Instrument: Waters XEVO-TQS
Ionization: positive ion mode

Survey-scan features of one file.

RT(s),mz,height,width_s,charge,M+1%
388,58.434,1.0e7,8,-,-
388,181.139,1.0e7,12,-,-
388,233.649,9.8e6,8,-,-
388,58.370,9.1e6,8,-,-
388,181.203,8.8e6,12,-,-
388,343.402,8.7e6,8,-,-
388,342.506,6.9e6,8,-,-
388,279.626,6.8e6,27,-,-
388,227.566,6.4e6,8,-,-
388,83.412,5.9e6,8,-,-
391,146.814,8.7e7,77,-,-
391,146.750,8.5e7,59,-,-
391,146.686,7.8e7,77,-,-
391,145.469,6.0e7,10,-,-
391,146.494,5.4e7,77,-,-
391,59.011,5.0e7,14,-,-
391,58.819,5.0e7,14,-,-
391,59.331,3.9e7,14,-,-
391,58.563,2.8e7,16,-,-
391,146.366,2.2e7,12,-,-
391,144.316,2.2e7,10,-,-
391,55.745,1.8e7,14,-,-
391,145.725,1.5e7,8,-,-
391,59.779,1.5e7,14,-,-
391,146.238,1.4e7,12,-,-
391,60.228,1.4e7,12,-,-
391,146.110,1.3e7,8,-,-
391,60.292,1.2e7,8,-,-
391,235.955,9.7e6,10,-,-
391,227.054,9.3e6,29,-,-
391,234.162,8.5e6,10,-,-
391,233.778,8.4e6,8,-,-
391,236.083,8.2e6,12,-,-
391,180.627,7.1e6,10,-,-
393,59.075,5.5e7,14,-,-
393,59.139,5.2e7,14,-,-
393,58.691,4.2e7,14,-,-
393,59.395,3.1e7,14,-,-
393,56.129,2.1e7,14,-,-
393,55.681,1.6e7,12,-,-
393,55.616,1.5e7,10,-,-
393,279.306,1.2e7,33,-,-
393,82.964,1.1e7,8,-,-
393,83.028,1.1e7,8,-,-
393,55.552,1.1e7,10,-,-
393,83.092,1.0e7,8,-,-
393,83.156,1.0e7,8,-,-
393,279.498,9.7e6,29,-,-
393,82.836,8.7e6,10,-,-
393,83.348,8.3e6,8,-,-
393,82.772,8.2e6,8,-,-
397,116.458,8.1e7,6,-,-
397,297.107,5.9e7,8,-,-
397,363.444,5.7e7,24,-,-
397,88.087,5.0e7,6,-,-
397,148.031,5.0e7,14,-,-
397,147.839,5.0e7,12,-,-
397,88.151,4.9e7,6,-,-
397,87.895,4.7e7,6,-,-
397,147.903,4.6e7,10,-,-
397,147.775,4.6e7,12,-,-
397,148.223,4.6e7,6,-,-
397,147.967,3.7e7,10,-,-
397,147.583,3.7e7,10,-,-
397,147.647,3.4e7,10,-,-
397,147.519,2.6e7,14,-,-
397,363.636,2.3e7,20,-,-
397,279.050,1.5e7,165,-,-
397,364.468,1.2e7,18,-,-
399,654.439,9.4e7,16,-,-
399,656.359,8.9e7,16,-,-
399,657.768,8.6e7,20,-,-
399,655.911,8.5e7,20,-,-
399,657.832,8.1e7,20,-,-
399,655.975,8.1e7,18,-,-
399,657.896,7.1e7,22,-,-
399,657.960,6.8e7,16,-,-
399,658.664,6.7e7,16,-,-
399,658.600,6.6e7,16,-,-
399,656.167,6.4e7,20,-,-
399,658.856,6.2e7,16,-,-
399,658.792,6.1e7,16,-,-
399,658.984,6.1e7,16,-,-
399,658.728,5.9e7,16,-,-
399,658.536,5.7e7,18,-,-
399,659.112,5.6e7,12,-,-
399,658.152,5.5e7,16,-,-
399,658.408,5.3e7,14,-,-
399,658.472,5.3e7,14,-,-
399,654.375,5.3e7,16,-,-
399,658.920,5.3e7,16,-,-
399,658.088,5.2e7,16,-,-
399,658.344,4.7e7,12,-,-
399,659.176,4.7e7,16,-,-
399,658.216,4.7e7,16,-,-
399,659.240,4.6e7,14,-,-
399,658.280,4.2e7,16,-,-
399,659.304,4.0e7,14,-,-
399,87.831,3.7e7,8,-,-
399,659.368,3.4e7,14,-,-
